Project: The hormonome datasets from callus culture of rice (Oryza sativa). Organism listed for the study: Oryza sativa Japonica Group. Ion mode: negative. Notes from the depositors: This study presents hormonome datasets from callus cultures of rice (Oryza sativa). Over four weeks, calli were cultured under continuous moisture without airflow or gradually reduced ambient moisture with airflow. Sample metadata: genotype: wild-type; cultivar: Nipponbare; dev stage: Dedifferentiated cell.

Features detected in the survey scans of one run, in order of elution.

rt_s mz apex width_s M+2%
728 269.115 3.6e3 6 -
729 269.094 6.5e3 5 -
729 263.129 9.2e4 5 -
731 263.140 1.5e4 5 -
732 263.092 2.7e4 8 -
732 269.103 2.3e5 5 -
735 263.035 1.9e3 3 -
735 262.976 2.3e3 8 -
736 269.159 1.9e3 5 -
736 263.069 1.8e3 10 -
736 269.176 1.4e4 5 -
740 263.150 9.8e6 5 -
744 269.093 5.0e4 4 -
746 269.159 1.6e5 4 -
746 263.041 2.1e3 3 -
747 263.104 6.8e3 6 -
748 269.060 5.4e3 5 -
749 262.993 1.7e3 2 -
749 269.151 1.7e4 7 -
753 269.082 3.0e3 4 -
754 269.115 1.4e3 16 -
756 269.088 1.1e4 5 -
757 263.092 1.2e5 5 -
758 269.069 3.6e3 3 -
759 269.123 2.2e3 4 -
759 263.140 2.4e3 8 -
762 263.069 1.1e4 5 -
762 269.117 3.7e3 4 -
763 263.114 6.8e3 7 -
763 269.060 2.9e3 8 -
764 263.041 1.8e3 6 -
764 269.249 1.5e3 8 -
765 262.976 1.3e3 4 -
767 269.151 3.1e4 10 -
768 263.150 1.9e5 5 -
772 263.129 4.2e4 4 -
774 269.249 1.5e3 7 -
774 263.176 3.0e3 5 -
775 262.992 1.6e3 5 -
775 269.176 7.9e4 4 -
776 263.041 1.5e3 5 -
776 269.060 1.9e4 5 -
777 263.077 6.3e5 4 -
779 263.150 1.7e5 5 -
781 269.140 2.4e5 6 -
783 263.105 1.2e4 4 -
783 269.103 6.2e4 10 -
785 269.166 8.6e5 4 -
785 263.085 8.6e4 5 -
787 269.175 1.0e5 6 -
788 263.129 8.5e4 5 -
790 263.150 6.4e4 5 -
792 263.025 4.8e3 5 -
792 262.993 1.4e3 6 -
792 269.139 5.0e5 5 -
794 263.105 1.2e4 12 -
795 262.993 1.6e3 3 -
795 269.059 1.6e3 7 -
798 269.249 1.5e3 5 -
799 268.999 6.4e4 5 -
799 263.035 1.2e3 3 -
799 263.041 2.2e3 2 -
800 269.082 2.7e3 6 -
801 263.140 3.2e3 14 -
801 269.123 1.7e4 6 -
802 263.176 1.2e3 5 -
803 262.976 1.7e3 3 -
803 269.176 6.9e4 5 -
803 263.186 1.1e3 4 -
805 263.069 4.1e3 6 -
806 269.103 5.6e4 8 -
806 263.085 4.6e3 6 -
808 263.041 2.1e3 10 -
811 263.056 3.3e3 5 -
812 268.999 2.8e4 5 -
812 263.177 9.5e2 3 -
815 263.113 1.5e4 5 -
815 269.151 5.9e3 6 -
815 269.249 1.7e3 4 -
815 269.166 1.1e3 3 -
816 269.006 1.3e3 5 -
817 269.159 4.9e3 11 -
818 262.993 1.2e3 3 -
819 269.176 6.1e4 5 -
821 263.069 3.9e3 4 -
823 269.123 7.8e3 6 -
824 262.988 1.1e4 6 -
824 269.249 1.2e3 5 -
826 263.150 2.4e4 6 -
826 269.103 3.7e5 5 -
827 263.096 6.2e4 5 -
829 263.140 4.2e3 5 -
830 263.056 2.1e3 12 -
831 263.113 2.5e3 5 -
831 263.069 2.0e3 9 -
832 269.082 7.5e3 6 -
833 269.176 5.2e4 11 -
835 269.068 2.3e3 9 -
836 263.076 3.1e4 6 -
836 263.085 4.5e3 4 -
838 269.123 7.2e3 5 -
839 263.150 1.4e5 12 -
839 263.096 6.9e4 5 -
840 269.059 3.9e3 4 -
842 262.993 1.5e3 3 -
846 268.999 1.0e4 6 -
846 269.006 1.4e3 3 -
847 262.993 2.0e3 12 -
847 263.177 2.8e3 4 -
847 269.151 4.7e3 5 -
848 269.006 1.2e3 4 -
849 263.087 6.5e3 3 -
850 269.249 1.9e3 4 -
852 269.068 1.8e3 12 -
852 268.980 1.2e3 3 -
855 263.105 3.7e3 14 -
855 263.140 1.9e3 10 -
855 269.103 2.5e5 9 -
856 263.041 1.3e3 5 -
857 269.176 3.0e5 6 -
858 269.151 1.6e3 4 -
858 262.993 1.3e3 2 -
859 269.249 1.1e3 4 -
860 263.176 5.1e3 6 -
860 263.150 2.2e4 8 -
860 269.006 1.5e3 4 -
861 269.017 1.5e3 6 -
861 269.114 9.6e2 2 -
862 263.056 1.7e3 4 -
863 263.129 9.5e3 10 -
864 269.151 1.8e3 6 -
864 263.041 1.8e3 4 -
866 263.006 2.8e4 5 -
867 269.005 1.2e3 3 -
867 269.249 1.6e3 8 -
868 263.140 5.2e3 6 -
868 268.999 2.7e3 7 -
871 209.061 1.1e3 3 -
871 214.063 1.6e3 4 -
872 209.155 2.9e3 4 -
872 214.003 1.8e3 6 -
872 209.056 1.4e3 4 -
874 208.984 1.7e3 16 -
876 209.101 1.4e3 4 -
877 214.117 1.9e6 5 -
879 209.093 2.4e4 7 -
880 214.133 3.7e4 3 -
880 214.154 5.0e4 5 -
880 214.107 1.9e4 5 -
881 209.013 1.1e3 10 -
882 214.145 1.1e7 5 -
882 208.940 1.2e3 6 -
883 209.056 1.4e3 5 -
885 209.101 1.2e3 2 -
887 209.057 1.5e3 8 -
888 214.109 6.5e4 6 -
893 209.155 3.2e3 7 -
893 214.036 1.6e3 4 -
894 209.067 9.0e3 149 -
896 209.101 9.6e3 6 -
896 214.081 9.5e2 3 -
897 214.139 1.1e3 2 -
898 214.153 1.2e3 3 -
898 209.009 3.4e3 31 -
898 209.020 7.3e2 2 -
899 208.984 1.7e3 10 -
899 209.013 9.1e2 2 -
903 214.063 2.3e3 17 -
907 209.082 2.1e4 11 -
908 214.036 8.2e2 3 -
910 214.117 6.6e5 5 -
910 209.101 3.3e3 4 -
911 214.150 1.5e5 6 -
913 209.155 1.2e3 3 -
914 209.057 1.5e3 8 -
917 209.093 5.4e4 6 -
919 214.080 7.9e2 6 -
921 214.145 9.4e4 7 -
925 214.072 1.1e3 3 -
925 214.036 9.8e2 2 -
926 214.003 1.9e3 11 -
926 214.150 6.3e3 6 -
927 209.014 9.4e2 3 -
927 214.091 3.4e3 5 -
930 209.155 2.1e3 4 -
933 214.003 1.9e3 4 -
934 214.154 1.7e3 4 -
935 214.072 1.3e3 9 -
935 209.013 1.8e3 3 -
936 209.101 1.1e3 5 -
937 208.984 1.7e3 31 -
937 214.190 7.4e2 4 -
939 209.057 1.2e3 11 -
939 214.153 2.3e3 6 -
939 214.062 2.1e3 17 -
944 209.082 1.5e4 10 -
944 214.117 1.4e4 8 -
951 209.155 1.6e3 3 -
951 209.014 1.2e3 6 -
953 214.036 1.2e3 3 -
